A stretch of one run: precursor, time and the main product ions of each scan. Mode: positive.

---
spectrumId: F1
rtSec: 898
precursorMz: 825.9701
peakList:
- [245.9026, 11]
- [263.9089, 28]
- [321.9324, 8]
- [337.9085, 8]
- [357.9006, 9]
- [469.9093, 7]
- [471.9184, 8]
- [516.1348, 7]
- [579.9542, 12]
- [581.9271, 17]
- [657.9630, 9]
- [693.9451, 27]
- [695.9609, 9]
- [825.9656, 100]

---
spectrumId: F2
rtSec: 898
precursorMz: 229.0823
peakList:
- [103.0554, 11]
- [105.9355, 10]
- [114.9722, 46]
- [128.9497, 19]
- [131.9719, 9]
- [142.9675, 12]
- [145.9307, 14]
- [157.0645, 18]
- [159.9697, 13]
- [163.9400, 55]
- [168.9240, 10]
- [181.9504, 100]
- [186.9544, 55]
- [204.9640, 56]

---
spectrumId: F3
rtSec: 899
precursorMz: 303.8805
peakList:
- [111.8699, 11]
- [163.8816, 13]
- [177.8655, 12]
- [213.8856, 15]
- [224.9001, 13]
- [226.8921, 12]
- [235.8704, 14]
- [235.8933, 14]
- [251.8821, 14]
- [253.8828, 100]
- [276.9047, 21]
- [280.8802, 12]
- [281.8882, 15]
- [282.8940, 21]

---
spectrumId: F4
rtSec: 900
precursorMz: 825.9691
peakList:
- [162.8021, 9]
- [263.9010, 12]
- [265.9034, 9]
- [266.8993, 11]
- [357.9081, 14]
- [427.9097, 10]
- [449.9070, 9]
- [469.9169, 20]
- [470.9051, 10]
- [581.9377, 12]
- [693.9426, 14]
- [709.5717, 9]
- [754.5500, 9]
- [825.9620, 100]

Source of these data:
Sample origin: Citrus sinensis
MS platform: maXis 4G
Preparation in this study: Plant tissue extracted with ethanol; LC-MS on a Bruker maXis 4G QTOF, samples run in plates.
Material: Roots
Hlb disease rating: 3
Genotype: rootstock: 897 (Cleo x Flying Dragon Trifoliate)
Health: Sick
Strain: Ruby Red
Data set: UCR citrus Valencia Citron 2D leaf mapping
